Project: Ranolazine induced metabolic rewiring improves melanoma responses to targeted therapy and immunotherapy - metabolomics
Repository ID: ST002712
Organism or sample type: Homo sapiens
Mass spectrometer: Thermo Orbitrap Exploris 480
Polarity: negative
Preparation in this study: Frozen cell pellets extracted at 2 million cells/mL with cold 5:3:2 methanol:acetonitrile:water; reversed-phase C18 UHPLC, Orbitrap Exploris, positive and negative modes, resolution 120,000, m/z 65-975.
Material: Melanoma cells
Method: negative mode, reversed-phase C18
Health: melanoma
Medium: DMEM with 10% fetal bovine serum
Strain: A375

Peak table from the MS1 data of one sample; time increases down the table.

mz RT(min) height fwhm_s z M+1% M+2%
194.906 2.97 2.6e5 6 - - -
470.261 2.97 2.5e5 6 1 28 -
679.547 2.97 2.4e5 1 - - -
859.535 2.97 2.3e5 1 1 42 -
132.900 2.97 2.2e5 1 - - -
935.460 2.97 2.2e5 1 1 43 -
165.019 2.97 2.2e5 9 - - -
101.024 2.97 2.0e5 6 - - -
135.945 2.97 1.7e5 12 - - -
449.295 2.97 1.7e5 12 - - -
248.080 2.97 1.7e5 2 - - -
443.259 2.97 1.6e5 1 - - -
961.475 2.97 1.6e5 5 1 78 -
761.534 2.97 1.6e5 2 - - -
365.231 2.97 1.6e5 5 - - -
910.554 2.97 1.5e5 2 - - -
68.996 2.97 1.4e5 25 - - -
392.284 2.97 1.4e5 2 - - -
305.249 2.97 1.3e5 1 - - -
445.103 2.97 1.3e5 2 - - -
571.326 2.97 1.2e5 6 - - -
215.051 2.97 1.2e5 5 - - -
168.989 2.97 1.1e5 6 - - -
705.572 2.97 1.1e5 1 - - -
93.061 2.97 1.1e5 2 - - -
327.180 2.97 1.0e5 3 - - -
95.951 2.97 1.0e5 3 - - -
103.004 2.97 9.4e4 7 - - -
513.365 2.97 9.4e4 4 - - -
645.450 2.97 9.0e4 5 - - -
171.066 2.97 8.8e4 5 - - -
917.537 2.97 8.8e4 6 - - -
97.328 2.97 8.5e4 2 - - -
179.056 2.97 8.3e4 4 - - -
515.282 2.97 8.1e4 3 - - -
618.485 2.97 8.0e4 4 - - -
369.258 2.97 7.7e4 3 - - -
379.263 2.97 7.0e4 2 - - -
125.900 2.97 6.7e4 4 - - -
647.306 2.97 6.6e4 8 - - -
876.479 2.97 6.5e4 1 - - -
279.127 2.97 5.6e4 5 - - -
403.324 2.97 2.5e5 12 - - -
94.981 2.97 2.1e5 20 - - -
341.306 2.97 1.8e5 2 - - -
399.252 2.97 1.8e5 2 - - -
214.859 2.97 1.5e5 4 - - -
943.553 2.97 1.4e5 6 - - -
615.360 2.97 1.3e5 5 - - -
478.294 2.97 1.1e5 8 - - -
580.360 2.97 8.9e4 3 - - -
376.271 2.97 8.5e4 4 - - -
91.312 2.97 8.1e4 5 - - -
611.526 2.97 7.5e4 2 - - -
257.103 2.97 7.3e4 3 - - -
131.071 2.97 7.3e4 4 - - -
393.286 2.97 6.4e4 4 - - -
312.299 2.97 5.9e4 2 - - -
903.522 2.97 5.8e4 2 - - -
378.283 2.97 7.3e4 3 - - -
487.268 2.97 6.9e4 13 - - -
229.108 2.98 6.2e4 4 - - -
311.296 2.98 3.3e5 4 - - -
331.264 2.98 7.7e4 2 - - -
227.399 2.99 5.2e5 6 - - -
430.216 2.99 3.0e5 1 - - -
461.203 2.99 1.1e5 4 - - -
865.563 2.99 9.1e4 5 - - -
759.509 2.99 8.3e4 4 - - -
918.542 2.99 7.5e4 4 - - -
93.819 2.99 6.2e4 5 - - -
213.186 2.99 5.9e4 2 - - -
143.108 2.99 8.4e4 5 - - -
116.926 3.00 2.5e5 4 - - -
539.103 3.00 1.2e5 2 - - -
398.258 3.00 1.0e5 10 - - -
431.193 3.00 1.0e5 1 - - -
811.525 3.00 9.9e4 4 - - -
670.300 3.00 7.7e4 15 - - -
98.025 3.00 6.7e4 7 - - -
503.127 3.00 3.2e5 1 1 44 -
541.100 3.00 8.8e4 2 - - -
113.024 3.00 8.5e4 4 - - -
677.449 3.00 5.9e4 3 - - -
80.917 3.01 1.2e5 2 - - -
654.462 3.01 1.1e5 4 - - -
117.932 3.01 9.1e4 9 - - -
786.673 3.01 7.5e4 6 - - -
131.990 3.01 7.5e4 7 - - -
404.328 3.01 5.5e4 6 - - -
391.315 3.01 6.1e5 11 - - -
536.407 3.01 6.4e4 2 - - -
755.527 3.01 6.2e4 4 - - -
391.306 3.01 6.9e5 11 - - -
142.020 3.02 9.1e4 9 - - -
513.365 3.02 6.4e4 3 - - -
127.001 3.02 5.7e5 10 - - -
341.270 3.02 2.4e5 2 - - -
366.222 3.03 9.0e4 3 - - -
337.311 3.03 7.6e4 4 - - -
237.099 3.03 6.7e4 3 - - -
162.914 3.03 6.4e4 2 - - -
299.044 3.03 6.0e4 4 - - -
417.156 3.03 5.7e4 3 - - -
392.317 3.03 7.3e4 9 - - -
823.645 3.03 6.9e4 4 1 53 -
355.089 3.04 2.6e5 4 - - -
685.423 3.04 1.0e5 3 - - -
613.122 3.04 9.6e4 3 - - -
126.965 3.04 8.4e4 13 - - -
231.087 3.04 6.6e4 3 - - -
143.991 3.05 1.3e5 4 - - -
375.269 3.05 7.1e4 1 - - -
134.897 3.05 6.1e4 3 - - -
157.052 3.05 6.6e5 1 - - -
171.067 3.05 6.2e5 2 - - -
159.067 3.05 3.9e5 1 - - -
741.331 3.05 3.0e5 4 1 63 -
145.051 3.05 1.4e5 1 - - -
185.083 3.05 1.3e5 2 - - -
201.958 3.05 1.1e5 7 - - -
169.051 3.05 1.1e5 1 - - -
173.082 3.05 1.0e5 5 - - -
669.401 3.06 5.5e5 3 1 45 11
329.288 3.06 1.5e5 8 - - -
468.282 3.06 1.4e5 5 - - -
357.280 3.06 1.0e5 2 - - -
327.291 3.06 8.4e4 2 - - -
425.185 3.06 6.7e4 6 - - -
848.666 3.06 6.6e4 5 - - -
97.328 3.06 6.5e4 5 - - -
787.550 3.06 5.7e4 1 - - -
659.372 3.06 6.0e5 3 1 39 31
686.391 3.06 2.9e5 4 1 44 -
207.106 3.06 9.8e4 15 - - -
504.127 3.06 8.9e4 2 - - -
491.359 3.06 6.7e4 1 - - -
771.518 3.06 5.8e4 4 - - -
655.456 3.06 9.3e4 5 - - -
443.211 3.06 7.3e4 2 - - -
65.169 3.06 5.8e4 2 - - -
227.400 3.07 4.0e5 5 - - -
100.934 3.07 1.4e5 14 - - -
540.104 3.07 9.0e4 5 - - -
323.220 3.08 6.7e5 4 1 24 -
599.526 3.08 6.5e5 2 1 41 -
879.636 3.08 2.3e5 3 1 66 34
157.051 3.08 2.0e5 1 - - -
315.189 3.08 1.9e5 4 - - -
789.592 3.08 1.5e5 4 - - -
196.028 3.08 1.3e5 8 - - -
160.938 3.08 1.1e5 19 - - -
242.176 3.08 1.1e5 3 - - -
446.170 3.08 1.1e5 3 - - -
315.254 3.08 9.0e4 3 - - -
661.526 3.08 8.2e4 3 - - -
266.151 3.08 7.4e4 5 - - -
562.441 3.08 6.5e4 6 - - -
276.054 3.08 6.0e4 6 - - -
257.140 3.08 5.5e4 7 - - -
291.210 3.08 3.3e5 2 - - -
65.170 3.08 1.5e5 2 - - -
485.271 3.08 1.4e5 7 - - -
65.057 3.08 1.3e5 2 - - -
114.020 3.08 1.1e5 8 - - -
570.331 3.08 1.1e5 5 - - -
128.035 3.08 1.0e5 2 - - -
158.950 3.08 9.4e4 3 - - -
663.506 3.08 7.6e4 4 - - -
227.398 3.09 3.1e5 2 - - -
355.158 3.09 2.8e5 2 1 28 -
340.210 3.09 2.4e5 4 1 20 -
227.402 3.09 2.3e5 2 - - -
293.207 3.09 1.2e5 2 - - -
897.813 3.09 1.2e5 4 1 88 -
541.100 3.09 9.4e4 5 - - -
159.942 3.09 7.7e4 13 - - -
121.944 3.09 7.0e4 5 - - -
275.054 3.09 5.7e5 19 - - -
65.059 3.09 4.8e5 3 - - -
313.192 3.09 4.5e5 4 1 19 -
495.318 3.09 3.9e5 3 1 38 -
277.051 3.09 2.7e5 6 - - -
561.438 3.09 2.1e5 4 - - -
138.971 3.09 1.8e5 24 - - -
807.603 3.09 1.5e5 3 - - -
599.508 3.09 1.4e5 2 1 34 -
317.251 3.09 1.4e5 2 - - -
160.935 3.09 1.3e5 4 - - -
808.605 3.09 1.3e5 2 - - -
424.274 3.09 1.1e5 9 - - -
68.171 3.09 1.0e5 3 - - -
614.562 3.09 8.8e4 7 - - -
406.233 3.09 8.4e4 2 - - -
588.528 3.09 7.8e4 3 - - -
115.921 3.09 7.5e4 4 - - -
201.113 3.09 6.4e4 9 - - -
341.306 3.09 6.1e4 1 - - -
645.450 3.09 6.1e4 2 - - -
136.863 3.09 5.6e4 6 - - -
